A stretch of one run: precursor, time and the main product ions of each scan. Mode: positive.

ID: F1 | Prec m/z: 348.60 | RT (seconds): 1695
m/z,height
326.961,999
210.109,920
326.966,884
57.068,707
210.113,598
327.073,587
210.103,549
327.965,543
95.084,505
327.083,499

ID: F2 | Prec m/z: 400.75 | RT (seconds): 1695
m/z,height
283.263,999
283.259,831
311.291,752
327.070,734
164.919,643
109.101,617
385.242,614
311.296,603
385.237,572
184.885,569

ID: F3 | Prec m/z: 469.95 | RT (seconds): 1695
m/z,height
441.299,999
442.296,283
442.311,214
443.300,105
184.885,104
443.203,98
459.173,88
327.078,84
457.352,83
439.204,77

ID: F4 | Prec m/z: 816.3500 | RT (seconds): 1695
m/z,height
767.475,999
768.479,369
769.487,83
783.448,67

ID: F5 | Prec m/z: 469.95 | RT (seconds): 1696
m/z,height
441.299,999
442.308,254
439.207,108
459.176,103
443.212,101
443.312,98
184.887,87
383.140,78
164.919,74
327.075,71

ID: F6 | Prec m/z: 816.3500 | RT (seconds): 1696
m/z,height
767.471,999
768.479,358
769.479,94
783.436,45

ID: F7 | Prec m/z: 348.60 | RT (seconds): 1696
m/z,height
210.113,999
326.969,996
326.961,981
210.109,919
327.070,594
81.071,588
326.974,561
327.096,550
327.080,539
57.068,532

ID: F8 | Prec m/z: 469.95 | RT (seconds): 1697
m/z,height
441.299,999
442.308,275
459.176,119
443.309,111
439.204,101
327.073,99
443.209,91
184.889,83
457.325,83
443.191,76

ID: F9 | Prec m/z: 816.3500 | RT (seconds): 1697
m/z,height
767.471,999
768.483,299
769.487,87

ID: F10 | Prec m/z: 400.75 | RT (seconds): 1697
m/z,height
283.261,999
311.296,696
327.080,694
283.268,616
399.190,556
57.069,500
81.068,474
184.887,474
386.930,434
327.073,409

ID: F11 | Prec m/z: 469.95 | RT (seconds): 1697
m/z,height
441.299,999
442.302,270
459.176,149
443.212,136
57.068,135
443.321,132
443.200,115
443.306,115
439.201,93
383.143,89

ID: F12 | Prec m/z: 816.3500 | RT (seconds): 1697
m/z,height
767.475,999
768.479,380
769.471,103
783.444,77
784.446,52

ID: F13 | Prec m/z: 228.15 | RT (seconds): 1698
m/z,height
57.069,999
57.067,928
55.053,751
55.051,703
215.126,682
95.083,644
105.067,555
81.068,540
77.038,533
79.051,501

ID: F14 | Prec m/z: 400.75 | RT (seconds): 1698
m/z,height
283.266,999
283.261,893
327.073,795
385.234,616
311.301,571
311.294,546
327.080,528
311.281,517
57.068,509
81.068,501

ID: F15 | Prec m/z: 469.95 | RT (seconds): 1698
m/z,height
441.299,999
442.302,250
459.182,127
184.887,109
327.075,106
443.191,90
383.140,87
443.330,86
439.198,80
443.303,75

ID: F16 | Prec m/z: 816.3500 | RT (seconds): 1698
m/z,height
767.479,999
768.475,389
769.475,97
783.456,67
721.482,52
771.517,41
722.497,40

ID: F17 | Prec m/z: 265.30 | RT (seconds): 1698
m/z,height
256.265,999
256.272,441
57.068,350
256.299,214
102.088,212
257.264,206
71.083,188
256.304,177
88.074,174
257.269,153

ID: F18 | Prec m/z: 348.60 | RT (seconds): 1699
m/z,height
326.964,999
210.109,970
98.982,850
210.103,826
57.067,729
57.069,685
95.085,681
327.075,666
210.117,560
81.068,530

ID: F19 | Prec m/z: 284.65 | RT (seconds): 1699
m/z,height
57.067,999
201.046,618
88.074,503
279.099,499
266.996,493
250.967,453
71.085,414
279.088,398
279.092,387
57.071,377

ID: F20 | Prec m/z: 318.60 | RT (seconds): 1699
m/z,height
161.096,999
312.327,885
312.365,874
312.322,853
311.294,748
161.100,602
135.042,571
57.068,538
312.352,518
312.335,487

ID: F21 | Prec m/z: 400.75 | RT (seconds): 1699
m/z,height
283.256,999
283.263,888
311.291,802
283.268,554
311.299,554
81.067,544
327.073,519
184.885,517
81.069,463
399.246,441

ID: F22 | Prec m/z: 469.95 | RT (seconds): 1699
m/z,height
441.299,999
442.299,292
443.306,149
459.182,129
443.200,117
327.075,115
443.327,103
383.137,96
457.328,95
439.204,89

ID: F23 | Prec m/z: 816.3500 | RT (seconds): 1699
m/z,height
767.467,999
768.479,416
769.479,172
721.490,115
721.471,93
722.490,83
767.518,64
783.456,63
721.513,63
737.452,61

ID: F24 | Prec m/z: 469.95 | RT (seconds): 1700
m/z,height
441.296,999
442.302,267
459.173,159
443.318,123
443.336,116
439.199,107
457.331,106
443.203,101
184.887,98
441.325,88

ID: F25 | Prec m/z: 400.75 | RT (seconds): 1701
m/z,height
283.266,999
109.100,960
327.083,799
184.885,778
385.242,734
399.178,732
69.068,713
57.067,680
397.327,674
311.289,624

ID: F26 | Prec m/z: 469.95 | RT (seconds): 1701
m/z,height
441.299,999
442.302,316
459.185,134
439.210,111
443.209,110
327.075,103
383.137,97
184.889,97
443.303,88
457.328,87

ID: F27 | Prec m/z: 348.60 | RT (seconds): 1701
m/z,height
210.109,999
326.961,912
327.080,549
57.067,530
326.956,516
81.068,486
327.075,451
210.117,437
327.965,430
326.951,366

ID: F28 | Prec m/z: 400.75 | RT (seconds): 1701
m/z,height
283.263,999
283.259,904
311.289,653
399.184,585
283.268,567
184.885,533
57.068,528
311.299,517
109.100,515
327.080,506

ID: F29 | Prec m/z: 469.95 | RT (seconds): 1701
m/z,height
441.296,999
442.305,332
459.182,220
443.330,121
439.201,115
327.078,110
443.300,110
443.203,103
383.143,96
455.322,88

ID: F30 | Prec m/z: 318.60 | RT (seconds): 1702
m/z,height
161.094,999
312.362,742
312.332,717
311.291,540
135.044,532
311.301,484
57.067,347
311.155,250
311.170,249
313.370,244

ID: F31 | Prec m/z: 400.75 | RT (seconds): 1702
m/z,height
149.023,999
283.268,474
283.259,381
283.264,365
311.291,361
71.085,290
327.078,287
109.098,268
284.264,226
327.073,223

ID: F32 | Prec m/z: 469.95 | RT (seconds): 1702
m/z,height
441.299,999
442.302,265
459.179,153
443.306,142
57.069,132
443.342,124
443.203,121
439.208,120
383.137,114
327.073,102

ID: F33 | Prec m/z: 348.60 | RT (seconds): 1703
m/z,height
210.109,999
326.964,706
326.969,699
327.078,623
57.069,588
109.100,427
327.073,406
327.962,390
203.053,377
95.084,372

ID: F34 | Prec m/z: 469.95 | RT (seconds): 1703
m/z,height
441.299,999
442.302,229
459.176,145
184.887,114
443.315,113
443.301,112
383.143,109
443.191,102
443.218,94
327.076,90

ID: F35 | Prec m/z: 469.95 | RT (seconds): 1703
m/z,height
441.302,999
442.299,246
442.311,195
443.309,163
459.173,155
327.076,153
455.304,122
439.202,119
383.135,119
443.197,117

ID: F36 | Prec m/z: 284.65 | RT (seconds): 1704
m/z,height
201.044,999
279.088,949
55.053,920
57.068,920
279.092,889
266.998,850
81.067,780
89.060,613
57.071,593
88.074,560

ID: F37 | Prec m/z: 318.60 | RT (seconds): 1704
m/z,height
161.094,999
312.355,861
312.325,827
312.330,771
312.362,708
312.320,607
312.367,572
311.291,556
135.042,450
135.039,403

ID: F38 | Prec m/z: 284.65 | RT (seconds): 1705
m/z,height
57.069,999
201.046,897
279.090,694
266.998,522
121.100,469
250.969,444
279.097,429
250.963,424
267.007,421
67.053,413

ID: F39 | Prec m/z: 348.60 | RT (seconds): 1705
m/z,height
326.964,999
210.109,851
327.070,517
326.971,490
327.078,452
326.976,387
203.051,386
327.967,356
60.080,315
327.962,311

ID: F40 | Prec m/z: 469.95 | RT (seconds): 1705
m/z,height
441.296,999
442.302,315
443.203,195
184.885,142
443.333,136
439.207,127
459.173,127
164.917,123
457.337,119
443.312,116

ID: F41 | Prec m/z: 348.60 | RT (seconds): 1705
m/z,height
326.969,999
210.111,979
210.107,941
327.962,533
327.075,503
57.068,501
326.979,499
327.080,443
328.967,438
203.047,419

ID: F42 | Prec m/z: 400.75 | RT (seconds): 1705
m/z,height
215.128,999
283.263,937
283.259,926
327.075,669
283.271,640
111.042,637
385.234,602
311.294,595
184.889,590
327.070,589

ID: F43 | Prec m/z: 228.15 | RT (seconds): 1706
m/z,height
57.068,999
55.052,979
215.126,605
215.122,571
207.029,555
67.053,541
77.036,502
109.100,464
81.071,420
81.067,417

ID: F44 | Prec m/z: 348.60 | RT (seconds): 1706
m/z,height
210.109,999
326.959,802
326.971,754
210.113,703
326.964,671
210.103,492
327.073,470
327.078,454
327.970,433
57.068,401

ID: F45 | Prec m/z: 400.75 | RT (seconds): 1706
m/z,height
283.266,999
311.289,790
215.126,720
283.257,715
327.081,685
109.097,594
399.173,588
184.893,586
283.271,562
111.042,535

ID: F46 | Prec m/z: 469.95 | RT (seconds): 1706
m/z,height
441.302,999
442.305,249
443.318,151
459.176,134
443.191,133
459.191,121
439.205,113
441.328,107
443.301,102
383.143,92

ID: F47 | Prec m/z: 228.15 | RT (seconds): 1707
m/z,height
57.068,999
55.051,884
55.053,842
215.124,724
69.069,595
81.068,537
77.037,507
207.033,466
88.074,464
79.052,459

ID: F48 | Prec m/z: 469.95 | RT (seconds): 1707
m/z,height
441.296,999
442.299,278
327.076,145
439.205,138
443.312,136
455.319,130
443.209,126
459.182,125
459.170,120
184.889,106

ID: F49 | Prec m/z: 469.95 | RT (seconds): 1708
m/z,height
441.302,999
442.308,352
327.081,195
459.176,189
439.205,166
443.209,163
443.312,156
439.187,137
184.885,130
57.069,125

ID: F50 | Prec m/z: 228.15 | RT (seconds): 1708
m/z,height
55.053,999
57.068,990
215.124,742
67.052,740
79.052,690
77.036,679
105.067,659
215.128,578
207.029,553
207.033,546

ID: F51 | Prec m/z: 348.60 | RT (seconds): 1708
m/z,height
210.107,999
326.964,852
326.971,678
210.103,506
327.068,442
327.075,408
327.977,401
57.067,385
327.962,384
73.045,372

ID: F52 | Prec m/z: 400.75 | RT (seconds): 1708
m/z,height
283.264,999
311.291,980
283.259,838
327.078,781
283.268,774
184.887,768
327.073,754
399.187,608
385.229,600
111.041,599

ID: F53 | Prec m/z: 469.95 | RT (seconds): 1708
m/z,height
441.296,999
442.299,292
57.067,174
459.179,166
455.307,164
443.203,140
457.346,131
383.140,123
443.321,118
444.199,112

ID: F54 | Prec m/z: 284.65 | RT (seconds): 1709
m/z,height
201.046,999
250.967,851
57.068,820
279.092,659
266.998,647
250.963,579
69.068,555
267.003,461
55.052,422
85.098,379

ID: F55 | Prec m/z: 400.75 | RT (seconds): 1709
m/z,height
283.261,999
283.268,671
57.067,635
184.885,629
311.294,585
327.078,557
311.299,517
385.226,494
215.128,490
109.098,471

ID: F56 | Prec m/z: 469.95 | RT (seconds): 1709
m/z,height
441.302,999
442.308,280
459.176,158
455.310,155
443.215,149
439.204,129
443.312,121
383.143,117
327.080,106
184.883,103

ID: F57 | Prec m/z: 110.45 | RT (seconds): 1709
m/z,height
62.927,999
55.053,574
67.053,541
77.037,510
91.053,420
58.064,410
79.052,400
65.037,290
80.973,245
64.926,241

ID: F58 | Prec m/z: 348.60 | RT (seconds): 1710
m/z,height
326.964,999
210.107,901
210.111,809
327.970,579
57.068,436
327.080,432
327.957,415
203.051,408
327.073,378
192.099,362

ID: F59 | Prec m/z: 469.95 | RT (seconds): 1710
m/z,height
441.302,999
442.305,289
459.173,210
455.310,200
443.309,192
459.185,192
327.080,176
184.887,173
457.328,168
443.206,152

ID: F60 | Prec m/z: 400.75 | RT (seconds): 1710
m/z,height
283.261,999
283.266,641
311.294,633
311.289,462
184.889,458
109.098,430
215.124,411
184.885,409
385.239,391
385.231,390

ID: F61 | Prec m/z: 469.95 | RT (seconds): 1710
m/z,height
441.296,999
442.305,246
459.167,203
459.185,201
184.887,187
443.306,157
327.070,155
439.196,149
443.333,147
455.304,147

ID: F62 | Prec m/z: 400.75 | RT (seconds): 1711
m/z,height
283.263,999
57.068,932
283.259,902
184.889,813
184.885,811
399.178,769
311.291,754
327.078,726
283.271,722
385.231,706

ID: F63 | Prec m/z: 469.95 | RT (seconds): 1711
m/z,height
441.293,999
442.299,295
443.200,195
443.312,188
459.176,176
184.891,162
327.078,162
443.333,143
439.201,142
457.340,130

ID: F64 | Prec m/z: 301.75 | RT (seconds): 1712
m/z,height
161.094,999
161.091,739
135.040,536
57.068,331
57.066,300
135.047,300
55.053,275
107.084,236
91.053,214
298.310,213

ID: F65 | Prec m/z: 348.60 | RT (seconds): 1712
m/z,height
326.961,999
326.969,929
210.107,772
327.965,472
327.073,382
203.049,324
328.970,320
328.959,316
73.046,307
327.970,288

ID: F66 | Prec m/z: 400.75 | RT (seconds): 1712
m/z,height
283.261,999
385.226,884
184.887,728
311.294,624
327.075,616
399.176,611
311.299,577
399.184,541
283.254,530
109.100,526

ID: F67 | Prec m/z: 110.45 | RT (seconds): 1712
m/z,height
62.927,999
55.053,660
91.053,482
58.064,442
79.052,440
67.053,425
77.037,405
65.037,332
93.043,265
80.972,244

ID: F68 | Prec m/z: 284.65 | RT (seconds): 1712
m/z,height
57.068,999
266.998,897
279.090,718
250.967,711
201.044,634
201.048,501
279.085,368
268.984,324
55.054,317
69.068,303

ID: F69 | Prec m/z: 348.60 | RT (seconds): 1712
m/z,height
326.964,999
210.109,867
210.105,639
327.075,489
327.965,446
327.970,441
328.954,423
328.962,325
327.083,297
57.069,290

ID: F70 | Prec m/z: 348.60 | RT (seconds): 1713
m/z,height
326.964,999
326.971,782
210.109,768
326.959,693
327.965,462
326.954,390
327.975,336
203.051,293
328.962,280
73.045,248

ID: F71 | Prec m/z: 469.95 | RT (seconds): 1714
m/z,height
441.299,999
442.299,243
443.327,222
443.194,213
184.883,197
455.316,196
327.078,193
443.206,193
459.176,193
443.312,170

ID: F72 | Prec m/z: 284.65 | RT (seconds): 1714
m/z,height
267.001,999
250.967,933
201.048,701
57.067,693
279.092,369
67.054,360
268.975,329
88.074,290
81.067,288
55.052,285

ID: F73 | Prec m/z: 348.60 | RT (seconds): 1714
m/z,height
326.966,999
210.107,458
327.970,370
328.962,357
327.962,343
328.957,323
326.979,263
327.957,260
203.051,240
73.045,222

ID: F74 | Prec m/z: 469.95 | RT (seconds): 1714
m/z,height
441.296,999
442.299,330
455.307,320
184.887,310
459.179,284
455.325,260
443.188,258
439.199,257
459.197,249
327.070,230

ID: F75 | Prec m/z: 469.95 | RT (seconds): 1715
m/z,height
441.296,999
455.322,270
442.299,267
443.333,259
459.176,258
443.206,256
443.191,222
327.070,200
164.917,191
184.887,189

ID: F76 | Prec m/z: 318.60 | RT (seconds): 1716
m/z,height
161.096,999
312.360,997
161.092,834
312.327,826
312.355,778
311.296,747
135.041,639
312.320,635
312.340,626
313.360,542

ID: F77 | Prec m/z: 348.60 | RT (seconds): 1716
m/z,height
326.971,999
326.966,966
326.961,891
210.107,792
327.970,467
327.965,414
203.049,371
328.957,322
328.962,283
328.970,280

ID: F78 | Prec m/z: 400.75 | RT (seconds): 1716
m/z,height
283.264,999
283.259,802
311.291,796
399.176,601
184.885,578
283.268,571
184.889,570
57.070,547
311.299,528
385.237,503

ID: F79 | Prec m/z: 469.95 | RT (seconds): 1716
m/z,height
441.302,999
455.304,488
442.299,378
443.197,345
443.357,343
459.173,322
135.001,319
57.068,298
443.327,296
457.343,287

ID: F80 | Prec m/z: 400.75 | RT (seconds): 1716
m/z,height
283.261,999
311.289,777
311.296,659
184.885,562
385.234,545
73.045,442
184.889,439
385.226,428
385.242,414
399.179,408

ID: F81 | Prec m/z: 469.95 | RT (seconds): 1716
m/z,height
441.296,999
455.313,440
459.179,402
184.887,359
442.302,355
327.078,304
457.352,304
443.330,290
439.199,280
465.376,278

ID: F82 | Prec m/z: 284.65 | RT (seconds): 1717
m/z,height
250.967,999
266.998,942
201.042,654
57.069,622
279.092,351
69.068,294
268.984,287
251.969,280
121.099,234
252.964,230

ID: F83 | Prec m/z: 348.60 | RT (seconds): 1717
m/z,height
326.963,999
326.969,889
210.109,466
326.974,437
327.967,365
210.115,311
203.055,280
203.049,273
328.957,271
73.045,239

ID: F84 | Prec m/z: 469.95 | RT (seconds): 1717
m/z,height
441.295,999
455.309,472
459.173,284
184.889,255
443.176,248
443.303,237
457.328,221
443.197,214
327.075,211
442.293,205

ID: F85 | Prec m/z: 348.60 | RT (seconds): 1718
m/z,height
210.107,999
326.963,908
73.045,664
203.053,658
57.069,594
327.964,533
98.983,515
203.047,410
266.996,387
192.103,377

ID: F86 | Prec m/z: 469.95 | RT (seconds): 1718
m/z,height
441.298,999
455.306,473
443.208,363
459.176,358
184.889,332
443.330,313
439.195,264
457.358,263
457.331,255
442.299,252

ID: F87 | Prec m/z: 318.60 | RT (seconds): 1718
m/z,height
312.367,999
161.094,993
312.330,879
135.040,757
57.067,622
311.294,618
313.330,377
313.363,345
311.165,310
312.305,278

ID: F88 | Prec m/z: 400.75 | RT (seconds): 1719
m/z,height
283.263,999
283.256,812
184.885,764
184.889,635
385.237,603
164.917,597
327.078,593
311.294,556
399.184,556
399.178,529

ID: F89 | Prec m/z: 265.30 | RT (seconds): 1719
m/z,height
256.263,999
256.259,625
57.068,456
256.274,268
71.083,217
257.271,207
88.074,166
257.264,149
256.297,129
135.000,124

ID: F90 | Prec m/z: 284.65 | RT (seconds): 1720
m/z,height
57.067,999
267.000,966
201.046,842
250.967,780
279.090,575
55.052,540
85.102,525
69.068,446
102.090,428
109.100,420

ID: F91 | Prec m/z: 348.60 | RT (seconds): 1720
m/z,height
326.966,999
210.107,593
203.051,454
203.047,430
203.055,361
326.951,340
327.967,303
327.962,291
73.045,253
328.952,248

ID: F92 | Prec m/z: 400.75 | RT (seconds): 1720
m/z,height
311.296,999
283.261,977
283.270,907
184.887,835
283.256,824
385.237,714
57.069,664
327.075,645
327.080,612
386.933,607

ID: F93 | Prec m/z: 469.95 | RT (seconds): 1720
m/z,height
441.296,999
455.327,559
459.185,466
455.310,444
184.889,316
443.336,289
443.309,282
443.206,248
465.360,225
442.299,222

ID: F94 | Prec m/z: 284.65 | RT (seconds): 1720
m/z,height
250.967,999
266.998,905
201.048,855
267.007,783
279.087,731
57.067,670
71.082,510
109.098,496
81.069,468
251.969,425

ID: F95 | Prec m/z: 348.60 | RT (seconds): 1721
m/z,height
210.111,999
326.961,929
203.047,571
73.045,377
327.962,354
185.040,314
327.083,307
327.075,271
331.214,261
328.957,249

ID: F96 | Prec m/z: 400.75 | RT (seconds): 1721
m/z,height
283.259,999
184.885,708
385.239,702
73.045,559
327.070,538
184.889,511
164.919,504
327.083,501
385.234,486
109.098,480

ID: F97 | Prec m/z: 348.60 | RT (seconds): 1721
m/z,height
326.968,999
203.049,926
210.109,912
326.961,637
203.055,567
73.045,503
73.047,488
326.979,367
57.069,360
326.953,354

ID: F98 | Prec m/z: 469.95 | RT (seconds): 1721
m/z,height
441.295,999
455.318,707
459.182,512
443.326,430
457.336,352
439.210,318
443.193,317
457.357,308
465.360,297
457.315,274

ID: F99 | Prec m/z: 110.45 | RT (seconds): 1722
m/z,height
58.064,999
62.927,902
55.052,280
55.054,266
59.072,240
67.053,228
64.925,206
79.052,205
77.037,200
91.052,185

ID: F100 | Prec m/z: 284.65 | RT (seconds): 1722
m/z,height
57.068,999
201.042,970
266.993,917
250.960,911
201.046,909
250.967,896
267.000,855
267.005,715
279.087,672
250.973,628

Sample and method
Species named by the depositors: Water
Method: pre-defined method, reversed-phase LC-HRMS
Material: river water passive sampler extract
Tags: Network
